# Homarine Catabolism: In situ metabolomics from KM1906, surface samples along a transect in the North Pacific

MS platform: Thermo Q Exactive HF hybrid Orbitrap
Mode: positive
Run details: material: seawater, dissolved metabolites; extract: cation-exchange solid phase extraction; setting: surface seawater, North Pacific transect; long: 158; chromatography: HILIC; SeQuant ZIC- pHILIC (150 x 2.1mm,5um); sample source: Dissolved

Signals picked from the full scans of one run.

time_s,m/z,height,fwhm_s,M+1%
1132,228.105,2.1e4,91,-
1132,120.081,1.7e4,16,-
1132,134.097,1.5e4,18,-
1133,126.066,3.0e4,9,-
1133,186.185,2.9e4,6,-
1133,213.279,2.6e4,90,-
1133,175.119,2.5e4,55,-
1133,214.905,2.4e4,58,-
1133,211.062,2.1e4,36,-
1133,209.153,2.1e4,5,-
1133,127.087,1.8e4,44,-
1133,158.097,1.7e4,6,-
1133,192.138,1.7e4,10,-
1134,255.116,1.7e4,6,-
1134,100.051,1.5e4,8,-
1135,393.958,1.9e4,7,-
1135,383.877,1.8e4,38,-
1136,120.024,1.5e4,8,-
1136,100.025,1.5e4,22,-
1137,457.879,2.7e4,77,-
1138,340.866,1.8e4,77,-
1138,447.347,1.5e4,11,-
1138,234.116,1.5e4,33,-
1140,157.122,1.7e4,41,-
1141,84.081,1.6e4,13,-
1141,250.892,1.6e4,28,-
1141,113.096,1.5e4,10,-
1142,323.910,2.0e4,108,-
1142,213.077,1.9e4,30,-
1142,300.928,1.9e4,16,-
1142,125.108,1.6e4,7,-
1143,111.044,1.5e4,51,-
1143,100.051,2.0e4,12,-
1143,261.121,1.9e4,91,-
1143,214.984,1.7e4,14,-
1144,506.853,2.0e4,73,-
1144,176.962,1.8e4,105,-
1144,297.960,1.8e4,11,-
1144,356.280,1.7e4,39,-
1144,266.915,1.5e4,23,-
1146,109.065,1.9e4,38,-
1146,105.070,1.9e4,91,-
1146,416.374,1.8e4,32,-
1146,111.039,1.5e4,8,-
1147,121.101,1.9e4,37,-
1147,212.165,1.8e4,92,-
1147,164.971,1.7e4,13,-
1147,195.122,1.5e4,20,-
1148,124.041,2.2e4,29,-
1148,218.984,1.9e4,6,-
1148,216.160,1.8e4,87,-
1148,211.170,1.7e4,23,-
1148,209.154,1.5e4,12,-
1149,72.045,1.8e4,15,-
1149,231.159,1.8e4,6,-
1150,128.071,1.7e4,18,-
1150,440.906,1.6e4,18,-
1150,317.943,1.6e4,21,-
1152,123.081,1.9e4,99,-
1153,179.064,1.8e4,108,-
1153,157.086,1.5e4,11,-
1154,241.004,1.5e4,15,-
1155,404.859,2.0e4,96,-
1155,362.929,2.0e4,112,-
1155,159.149,1.7e4,31,-
1155,251.985,1.5e4,23,-
1156,379.901,1.6e4,30,-
1156,124.041,1.5e4,10,-
1156,289.249,1.5e4,26,-
1157,104.107,1.9e4,11,-
1157,143.011,1.5e4,29,-
1157,60.058,1.5e4,23,-
1158,99.045,1.6e4,16,-
1158,67.042,1.5e4,21,-
1160,178.123,1.6e4,49,-
1160,380.859,1.5e4,13,-
1161,170.154,2.0e4,78,-
1161,182.165,1.6e4,107,-
1162,171.959,1.6e4,14,-
1163,232.114,1.9e4,73,-
1163,316.188,1.8e4,35,-
1164,153.127,1.9e4,48,-
1164,421.873,1.7e4,35,-
1164,380.898,1.6e4,6,-
1165,124.041,2.0e4,33,-
1167,370.982,1.7e4,27,-
1167,312.041,1.6e4,33,-
1168,130.065,2.0e4,173,-
1168,274.937,1.5e4,9,-
1168,128.082,1.5e4,22,-
1169,424.264,1.8e4,51,-
1170,340.268,1.6e4,8,-
1171,314.886,1.7e4,24,-
1172,91.030,2.0e4,15,-
1172,164.971,1.8e4,68,-
1172,438.843,1.6e4,40,-
1173,166.050,1.4e4,29,-
1175,178.986,2.6e4,149,-
1175,480.859,1.7e4,14,-
1175,156.077,1.5e4,56,-
1177,113.046,2.2e4,13,-
1177,111.039,1.6e4,25,-
1177,155.118,1.5e4,13,-
1178,77.039,5.5e4,19,-
1178,85.051,4.2e4,18,-
1178,159.022,2.6e4,6,-
1178,70.041,2.3e4,12,-
1178,185.154,2.2e4,26,-
1178,484.870,2.2e4,8,-
1178,227.269,2.1e4,51,-
1178,135.067,2.0e4,43,-
1178,97.051,2.0e4,13,-
1178,213.279,1.8e4,41,-
1178,86.097,1.8e4,28,-
1178,120.081,1.5e4,5,-
1179,207.018,1.7e4,19,-
1180,302.882,2.2e4,43,-
1180,150.091,1.7e4,59,-
1180,195.138,1.6e4,16,-
1180,210.930,1.6e4,54,-
1181,124.041,2.4e4,28,-
1181,502.881,2.3e4,30,-
1181,67.042,1.5e4,11,-
1181,213.077,1.5e4,30,-
1182,107.061,2.3e4,11,-
1182,139.050,1.8e4,12,-
1182,137.096,1.6e4,4,-
1183,89.060,2.2e4,154,-
1183,265.177,2.0e4,57,-
1183,127.087,1.7e4,32,-
1183,353.906,1.5e4,12,-
1184,72.045,1.7e4,51,-
1184,211.062,2.0e4,25,-
1184,214.905,1.8e4,47,-
1185,73.077,1.9e4,46,-
1185,192.138,1.5e4,10,-
1187,99.067,1.8e4,39,-
1187,60.058,1.7e4,76,-
1187,113.096,1.5e4,36,-
1188,117.103,1.9e4,87,-
1189,214.984,2.0e4,107,-
1189,105.070,1.7e4,87,-
1190,198.950,1.6e4,12,-
1191,249.185,2.1e4,138,-
1191,91.030,2.0e4,64,-
1191,300.928,2.0e4,52,-
1192,420.332,1.9e4,81,-
1193,200.165,1.6e4,12,-
1194,232.114,2.0e4,33,-
1194,480.858,1.6e4,12,-
1195,325.897,1.5e4,45,-
1198,130.958,1.7e4,71,-
1198,211.170,1.6e4,16,-
1200,153.127,2.0e4,48,-
1200,151.097,1.8e4,114,-
1201,77.039,5.0e4,20,-
1201,125.082,1.9e4,37,-
1201,346.982,1.8e4,77,-
1201,188.948,1.6e4,42,-
1201,195.138,1.5e4,21,-
1202,240.142,2.0e4,30,-
1202,226.937,1.6e4,57,-
1203,148.112,1.8e4,132,-
1203,475.894,1.7e4,49,-
1204,440.906,2.0e4,79,-
1205,111.039,2.2e4,18,-
1205,226.904,1.7e4,18,-
1205,178.123,1.7e4,25,-
1205,166.050,1.4e4,16,-
1206,164.107,1.7e4,24,-
1206,229.199,1.6e4,26,-
1207,335.978,2.8e4,13,-
1208,100.051,1.5e4,29,-
1209,207.018,2.2e4,51,-
1209,294.973,2.1e4,83,-
1209,356.280,2.1e4,42,-
1209,166.065,1.9e4,81,-
1209,230.140,1.9e4,106,-
1209,438.843,1.8e4,28,-
1211,318.900,1.8e4,49,-
1211,81.071,1.7e4,29,-
1211,108.045,1.5e4,7,-
1212,182.027,2.0e4,80,-
1212,322.867,1.5e4,10,-
1214,261.144,1.8e4,9,-
1214,379.901,1.6e4,7,-
1216,392.960,2.1e4,19,-
1216,171.960,1.7e4,4,-
1216,211.062,1.5e4,8,-
1217,492.324,2.0e4,58,-
1217,167.154,2.0e4,99,-
1218,99.045,1.5e4,12,-
1219,124.041,2.3e4,38,-
1219,67.042,1.5e4,31,-
1220,473.898,1.8e4,28,-
1221,84.058,1.5e4,15,-
1223,232.114,1.8e4,25,-
1224,142.086,1.5e4,10,-
1225,227.267,1.8e4,36,-
1225,120.024,1.7e4,17,-
